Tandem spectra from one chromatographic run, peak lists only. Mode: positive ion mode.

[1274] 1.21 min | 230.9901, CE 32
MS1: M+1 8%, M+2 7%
strong (>30%): 55.004 70.065 84.044 86.920 116.071 124.991 142.089 197.066 230.992

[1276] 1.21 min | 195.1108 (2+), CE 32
strong (>30%): 152.071 175.119
medium (5-30%): 60.056 70.065 72.081 88.039 99.092 110.024 116.071 127.087 158.092 176.122 187.108 274.187
weak (<5%): 55.055 70.029 84.044 98.024 130.098 131.023 141.007 142.087

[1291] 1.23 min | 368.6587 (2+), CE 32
strong (>30%): 60.045 175.119 304.165 433.205
medium (5-30%): 70.029 74.060 84.044 84.081 102.055 105.066 116.070 129.102 158.092 203.066 307.625 316.137 325.145 359.653 368.657 445.733 534.250 649.287

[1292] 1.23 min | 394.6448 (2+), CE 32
strong (>30%): 60.045 72.937 89.940 90.948 105.935 131.951 132.958 143.951 145.966 161.961 173.961 187.940 345.656
medium (5-30%): 71.929 102.948 149.961 175.119 205.951 304.160 329.966 346.157 631.270

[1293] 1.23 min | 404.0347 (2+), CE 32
strong (>30%): 180.000 212.008
medium (5-30%): 129.018 134.004 135.002 144.007 147.029 147.992 156.993 167.011 175.024 181.997 189.005 212.509 248.991 423.008
weak (<5%): 124.997 143.004 149.990 158.997 180.501 186.993

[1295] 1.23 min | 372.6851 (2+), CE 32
strong (>30%): 372.685
medium (5-30%): 70.029 84.044 84.081 87.056 88.039 129.102 130.086 147.113 181.061 259.655 363.681 364.176 404.262
weak (<5%): 70.065 112.087 175.120 199.072 227.066 251.144 276.166 303.214

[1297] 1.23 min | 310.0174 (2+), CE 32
strong (>30%): 72.081 118.086 181.996 191.002 214.005
medium (5-30%): 84.081 129.018 129.102 130.086 131.082 136.001 136.997 146.004 149.988 158.994 169.007 181.001 181.502 183.993 190.507 213.010 213.510

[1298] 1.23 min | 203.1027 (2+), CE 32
strong (>30%): 84.044 112.112 129.139
medium (5-30%): 84.081 85.029 100.039 101.997 126.055 129.103 130.050 130.086 134.005 138.055 142.025 142.051 144.065 147.113 163.073 171.587 186.075 213.124 259.129

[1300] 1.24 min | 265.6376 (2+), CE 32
strong (>30%): 74.060 110.072 129.066 220.119 243.644 248.114
medium (5-30%): 70.065 72.938 83.061 90.948 120.066 130.980 132.958 156.078 160.953 166.115 175.121 178.964 202.964 246.953 249.099 283.029

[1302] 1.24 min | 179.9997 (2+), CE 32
strong (>30%): 101.997 111.002
medium (5-30%): 56.965 83.987 84.044 89.007 92.992 98.013 115.994 125.000 134.005 135.992 140.986 143.002 147.992 156.998 158.996 162.077 166.965 177.008 184.976 202.987

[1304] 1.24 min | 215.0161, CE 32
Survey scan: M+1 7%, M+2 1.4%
strong (>30%): 215.016
weak (<5%): 148.418

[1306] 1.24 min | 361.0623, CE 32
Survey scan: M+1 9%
strong (>30%): 169.036
medium (5-30%): 110.072 124.991 168.983 186.993 205.003 215.016
weak (<5%): 56.050 84.044 84.081 129.103 141.042 143.002 191.053

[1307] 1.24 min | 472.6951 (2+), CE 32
strong (>30%): 280.090 408.701 423.707 424.208
medium (5-30%): 70.065 84.044 84.081 88.039 110.071 112.088 141.066 159.076 166.115 175.119 187.072 281.094 409.204 414.697 415.205 466.869 615.277 615.779

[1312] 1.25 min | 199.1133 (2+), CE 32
strong (>30%): 86.096 181.072 249.098
medium (5-30%): 69.070 84.044 110.071 129.065 135.026 156.077 157.072 176.081 220.119 221.103 248.115 266.125 267.109
weak (<5%): 87.100 139.022 153.037 166.061 183.076 250.101

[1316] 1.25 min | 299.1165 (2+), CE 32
strong (>30%): 281.051 283.035 301.059
medium (5-30%): 84.044 110.072 136.039 140.034 156.077 249.096 265.020 267.003 267.107 285.026
weak (<5%): 73.046 74.759 88.039 100.076 153.065 215.573 221.103 229.571 238.083

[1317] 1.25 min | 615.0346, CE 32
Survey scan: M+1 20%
strong (>30%): 124.991 143.002 186.991 205.002 248.991 267.003 317.017 404.997 423.008
medium (5-30%): 56.965 84.960 98.975 140.987 158.996 161.013 168.981 211.027 223.013 230.979 318.995 361.008 386.986

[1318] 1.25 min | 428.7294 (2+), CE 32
strong (>30%): 110.071 156.998 182.977 223.008 225.024 248.987 251.003 269.014 294.993 320.972 338.982 364.962 366.977 384.988 428.730
medium (5-30%): 86.096 129.102 241.018 266.999 276.983 356.992 382.972

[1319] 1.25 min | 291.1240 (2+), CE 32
strong (>30%): 88.039 129.018 134.045 139.003 147.029 157.013 175.024
medium (5-30%): 98.985 116.034 130.050 145.966 158.045 161.960 175.119 193.035 200.969 262.969
weak (<5%): 89.940 90.948 111.008 149.961 158.958

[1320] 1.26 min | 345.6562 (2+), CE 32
strong (>30%): 60.045 171.077 175.119 304.162 345.656 433.204 631.271
medium (5-30%): 70.065 84.044 102.055 110.072 115.087 116.071 153.066 158.093 181.061 199.069 299.114 307.133 330.651 336.652 415.193

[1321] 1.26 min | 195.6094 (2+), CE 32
strong (>30%): 152.070 175.119
medium (5-30%): 70.066 72.081 84.044 88.039 99.092 110.023 116.071 125.071 127.086 129.017 130.098 131.023 139.004 141.008 158.091 176.122 187.107 221.405 274.187

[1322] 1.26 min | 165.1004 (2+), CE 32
strong (>30%): 104.963 118.943 129.018
medium (5-30%): 56.943 68.998 72.937 74.953 87.008 88.932 88.969 90.948 99.092 111.008 120.081 122.975 132.959 136.954 150.969
weak (<5%): 69.034 100.933 101.997 175.120

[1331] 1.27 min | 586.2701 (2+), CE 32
strong (>30%): 586.272
medium (5-30%): 84.045 84.081 105.066 110.072 129.102 181.061 199.072 216.098 218.151 570.307 577.267 577.758 956.444
weak (<5%): 164.035 221.105 225.100 240.094 433.241 541.756 559.758 739.274

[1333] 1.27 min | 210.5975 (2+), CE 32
strong (>30%): 74.060 110.071 156.077
medium (5-30%): 56.050 58.066 84.044 129.019 136.075 157.080 273.135 299.117 301.130 319.140
weak (<5%): 107.049 147.030 166.062 175.024 228.112 284.104 302.127 320.146 345.118

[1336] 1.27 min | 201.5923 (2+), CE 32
strong (>30%): 56.050 110.071 156.077
medium (5-30%): 58.065 84.044 107.049 128.107 136.076 157.080 166.061 184.079 184.134 228.113 273.134 299.114 301.130 319.141
weak (<5%): 136.051 139.075 162.055 302.120 345.118

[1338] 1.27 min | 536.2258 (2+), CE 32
strong (>30%): 536.227
medium (5-30%): 87.055 88.039 110.071 141.066 158.093 159.076 175.119 187.072 253.093 328.659 404.226 443.196 478.712 519.253 527.222 527.714 656.312
weak (<5%): 276.167 386.171 484.201 771.338

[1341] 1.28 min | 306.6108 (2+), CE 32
strong (>30%): 74.060 156.077 201.592 210.597 287.957 319.140
medium (5-30%): 56.050 58.065 84.044 110.072 132.959 136.077 202.094 211.098 215.971 218.066 233.983 241.951 288.959 301.129 320.144 345.120

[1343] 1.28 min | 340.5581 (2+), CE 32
strong (>30%): 84.044 124.992 130.051 143.003 220.030 222.037 223.075 233.419 241.082 243.422 244.546 248.994 258.108
medium (5-30%): 110.072 129.067 186.993 205.003 218.745 240.100 243.758 404.996 423.007

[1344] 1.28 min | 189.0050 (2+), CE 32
strong (>30%): 85.028 101.997 116.071 117.074 118.075 134.005 139.003 147.992
medium (5-30%): 89.007 92.992 111.004 125.001 129.019 135.002 140.986 143.001 144.008 156.994 157.014 158.996 177.006 184.976

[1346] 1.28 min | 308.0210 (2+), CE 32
strong (>30%): 180.000 189.005 212.008
medium (5-30%): 124.995 129.020 134.005 135.003 139.002 140.987 144.008 147.032 147.993 156.996 158.995 167.012 175.025 180.502 181.996 189.507 191.003 212.510 248.991

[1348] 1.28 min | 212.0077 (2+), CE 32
strong (>30%): 125.001 134.005 135.002 144.008 147.992 156.997 158.995 180.000
medium (5-30%): 56.050 74.060 92.991 101.997 110.071 122.012 140.985 149.991 156.077 166.964 170.995 180.501 189.005 248.992

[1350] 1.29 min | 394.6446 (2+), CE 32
strong (>30%): 60.045 345.656
medium (5-30%): 84.044 89.940 102.055 116.072 137.047 143.951 153.067 157.061 161.961 171.078 175.118 304.160 307.131 330.653 336.649 346.156 415.193 433.205 534.247 631.271

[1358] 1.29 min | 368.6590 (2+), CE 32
strong (>30%): 60.045 175.118 203.067 304.164 433.201 534.250
medium (5-30%): 70.065 74.060 84.045 102.055 105.066 116.070 157.062 158.093 171.077 200.054 307.624 316.634 350.645 359.654 368.661 649.272

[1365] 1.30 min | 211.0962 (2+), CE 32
strong (>30%): 74.060 110.071 156.077
medium (5-30%): 56.050 58.065 84.044 136.076 157.080 228.114 299.116 301.128 319.140
weak (<5%): 95.061 107.050 128.600 136.052 161.399 166.061 233.839 273.133 284.103 302.122

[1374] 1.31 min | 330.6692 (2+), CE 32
strong (>30%): 72.081 84.081 87.055 88.039 129.102 209.092 226.119 239.150 240.134 373.173
medium (5-30%): 101.071 139.086 144.077 167.081 172.072 237.087 262.140 270.126 313.643 372.187 390.199 556.271

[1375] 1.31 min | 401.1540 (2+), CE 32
strong (>30%): 70.065 110.071 112.087 116.071 158.092 175.119
medium (5-30%): 74.060 84.045 88.039 113.071 115.087 120.066 159.077 181.061 213.085 227.067 253.093 273.121 341.146 368.123 384.150 483.158

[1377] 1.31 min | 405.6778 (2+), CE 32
strong (>30%): 84.044 110.072 130.050 148.060 159.077 232.141 277.103 304.650 356.647 383.682
medium (5-30%): 102.055 114.055 136.077 137.047 175.121 214.070 221.103 270.109 357.150 369.203 384.186 497.259

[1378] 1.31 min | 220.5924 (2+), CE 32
strong (>30%): 110.072 156.077
medium (5-30%): 82.065 84.044 110.060 128.071 147.066 188.585 197.603 201.956 202.582 211.587 249.098 257.141 267.108 285.134 303.144
weak (<5%): 83.060 176.082 198.104 293.127 311.134

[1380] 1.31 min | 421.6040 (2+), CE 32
strong (>30%): 110.071 156.077 157.080
medium (5-30%): 111.076 175.119 237.123 238.126 286.151 320.144 335.095 335.597 372.613
weak (<5%): 101.071 130.980 136.076 137.079 304.160 339.038 348.603 350.605 363.613 367.032

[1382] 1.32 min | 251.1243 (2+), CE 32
strong (>30%): 70.065 116.071
medium (5-30%): 88.039 213.087 255.109 272.135 315.178 358.183 386.178 387.163
weak (<5%): 70.029 71.069 85.028 194.086 195.076 196.059 212.105 233.016 254.126 256.110 388.166 397.184

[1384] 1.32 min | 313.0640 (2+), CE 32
strong (>30%): 156.027 299.061 313.064
medium (5-30%): 84.044 84.080 91.054 110.071 129.102 136.087 137.046 149.024 180.025 198.037 217.550 226.559 237.086 248.990 267.002 281.051 291.142
weak (<5%): 88.039 285.009

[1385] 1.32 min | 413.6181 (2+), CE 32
strong (>30%): 110.071 175.118 183.912 249.997 283.998 349.625 364.630
medium (5-30%): 70.066 84.081 129.102 168.925 191.953 209.929 265.991 268.006 319.607 327.613 328.110 332.001 351.057 365.132 407.519

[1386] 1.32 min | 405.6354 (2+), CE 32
strong (>30%): 84.044 110.071 130.050 148.060 159.077 232.142 277.102 304.651 356.645 383.683 384.184
medium (5-30%): 70.065 102.055 114.056 124.992 129.102 158.091 175.120 248.994 357.145 369.199 497.263

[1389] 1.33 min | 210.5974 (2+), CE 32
strong (>30%): 74.060 110.072 156.077
medium (5-30%): 56.050 58.065 84.045 129.018 136.076 157.080 166.062 273.135 299.115 301.128 319.140
weak (<5%): 99.362 302.120

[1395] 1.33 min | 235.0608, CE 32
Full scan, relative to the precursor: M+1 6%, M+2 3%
strong (>30%): 235.061
weak (<5%): 217.050

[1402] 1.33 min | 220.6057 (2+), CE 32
strong (>30%): 110.072 156.077
medium (5-30%): 84.045 197.603 220.605 239.033 249.099 257.138 267.108 285.136 303.145
weak (<5%): 82.065 83.060 93.045 111.074 120.081 147.066 174.972 176.082 198.104 201.955 211.588

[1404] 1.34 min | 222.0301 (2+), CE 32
strong (>30%): 126.017 135.022
medium (5-30%): 104.993 113.999 117.012 126.053 126.518 135.523 138.055 144.066 159.047 168.028 168.066 181.017 186.075 190.022 225.042 251.026
weak (<5%): 84.045 204.021 204.087 248.989

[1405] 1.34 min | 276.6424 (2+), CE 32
strong (>30%): 84.044 84.081 102.055 124.991 129.103 130.050 143.002 148.060 160.049 241.081 248.993 259.091
medium (5-30%): 87.056 107.049 110.072 147.077 178.060 205.002 220.956 258.149 258.984 259.617

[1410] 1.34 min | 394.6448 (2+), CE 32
strong (>30%): 60.045 272.967 297.003 345.656 377.069
medium (5-30%): 84.044 175.118 183.911 234.950 235.978 265.992 266.998 284.001 304.164 310.982 321.043 336.653 339.049 346.157 353.031 433.205 631.270

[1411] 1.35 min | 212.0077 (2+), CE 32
strong (>30%): 159.047 174.973 177.058 195.077
medium (5-30%): 70.065 125.071 135.011
weak (<5%): 52.259 84.044 110.073 153.065 156.076 156.961 156.997 159.077 166.086 168.923 175.971 177.094 194.118 194.979 203.937

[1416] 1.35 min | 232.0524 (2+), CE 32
strong (>30%): 159.047 205.037 214.042 251.026
medium (5-30%): 125.972 126.017 134.977 135.012 143.982 153.984 156.000 158.980 162.990 177.024 177.059 184.013 193.019 196.031 205.538 214.543 215.004 223.047

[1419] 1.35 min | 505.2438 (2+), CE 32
strong (>30%): 483.249 483.751
medium (5-30%): 84.044 110.072 129.102 159.077 270.109 404.216 431.274 474.245 474.738 568.329
weak (<5%): 84.081 101.071 114.055 141.067 221.103 242.114 412.725 425.737 438.726 696.396

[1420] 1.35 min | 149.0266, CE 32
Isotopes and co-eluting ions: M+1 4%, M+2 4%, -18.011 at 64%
strong (>30%): 96.995 111.011 131.016 149.025
medium (5-30%): 62.990 78.985 93.000 108.995 119.016 121.029 123.011 137.027
weak (<5%): 53.039 69.033 77.005 95.016 105.000 105.935 107.024 113.006 124.989 131.039

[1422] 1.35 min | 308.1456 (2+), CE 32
strong (>30%): 70.065 116.071 161.045 179.056
medium (5-30%): 70.029 87.055 88.039 130.050 137.008 159.047 160.049 196.060 270.111 289.990 352.124 386.207 442.171 466.171 467.150 500.223 501.221 511.224

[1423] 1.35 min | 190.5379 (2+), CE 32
strong (>30%): 159.047
medium (5-30%): 84.044 111.011 126.017 130.050 131.016 177.058 233.015 251.026
weak (<5%): 78.985 96.995 102.055 135.025 149.026 157.962 158.980 171.977 174.973 175.972 176.990 208.992 215.005

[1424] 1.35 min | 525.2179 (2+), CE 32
strong (>30%): 110.072 503.223 503.724
medium (5-30%): 84.044 84.081 129.102 159.076 167.093 195.087 270.108 276.156 314.137 424.188 429.696 494.218 494.715
weak (<5%): 114.055 266.160 350.663 430.196 470.238 607.297

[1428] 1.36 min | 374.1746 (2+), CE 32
strong (>30%): 84.081 110.072 129.102 130.050 136.076 147.077 195.088 374.174
medium (5-30%): 84.044 88.039 101.071 167.093 178.061 209.091 226.119 308.150 310.141 316.662 358.153 365.664 438.209 504.220

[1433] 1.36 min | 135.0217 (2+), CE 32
strong (>30%): 78.985 96.995
medium (5-30%): 105.001 107.016 123.011
weak (<5%): 55.018 62.990

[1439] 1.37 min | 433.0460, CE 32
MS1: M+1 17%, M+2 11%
strong (>30%): 254.910 316.962 359.009 415.035 433.047
medium (5-30%): 218.889 236.899 261.061 292.925 298.951 302.983 310.932 318.939 328.998 334.973 340.997 372.989 397.022
weak (<5%): 159.047 274.913 306.901 335.091

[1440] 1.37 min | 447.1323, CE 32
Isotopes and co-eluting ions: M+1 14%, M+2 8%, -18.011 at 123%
strong (>30%): 235.061
medium (5-30%): 411.024
weak (<5%): 110.072 235.020 255.018 393.059 429.035

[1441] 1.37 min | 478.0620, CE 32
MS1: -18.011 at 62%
strong (>30%): 424.030
medium (5-30%): 307.947 325.958 349.995 351.001 368.004 406.022 442.043
weak (<5%): 168.926 183.913 235.980 246.900 248.987 265.994 266.998 270.940 284.002 294.975 331.983 332.993 407.029 425.038

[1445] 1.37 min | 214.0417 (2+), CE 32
strong (>30%): 56.050 134.977 143.982 159.047 170.094 175.972 184.013 196.031 205.037 214.042 251.026
medium (5-30%): 126.017 135.013 156.000 162.990 174.974 177.024 177.059 193.018 197.056 205.537 233.016

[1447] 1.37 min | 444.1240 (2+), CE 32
strong (>30%): 214.042 223.047 232.052 252.028 408.029 426.033
medium (5-30%): 159.048 177.058 205.036 214.543 223.548 232.553 233.015 234.017 251.026 266.999 267.998 270.040 352.000 353.000 370.003 409.039

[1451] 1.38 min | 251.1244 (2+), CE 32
strong (>30%): 233.016
medium (5-30%): 70.065 116.070 156.962 158.979 174.972 176.989 194.974 212.988 215.005 220.994 239.003 255.109 269.033 272.134 387.165
weak (<5%): 83.049 88.040 110.071 159.048 184.958 386.179

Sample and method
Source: Homo sapiens
Instrument: Thermo Q Exactive HF-X Orbitrap
Preparation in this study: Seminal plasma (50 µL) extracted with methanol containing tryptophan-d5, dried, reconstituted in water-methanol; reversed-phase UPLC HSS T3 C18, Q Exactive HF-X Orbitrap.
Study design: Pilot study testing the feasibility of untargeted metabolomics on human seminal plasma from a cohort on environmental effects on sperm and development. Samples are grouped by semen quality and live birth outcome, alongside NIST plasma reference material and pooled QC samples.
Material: seminal plasma
Clinical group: normal semen quality
Birth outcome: Not-live birth
Run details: chromatography: Reversed phase; Acquity UPLC HSS T3 C18 (100 x 2.1mm, 1.8um)
Data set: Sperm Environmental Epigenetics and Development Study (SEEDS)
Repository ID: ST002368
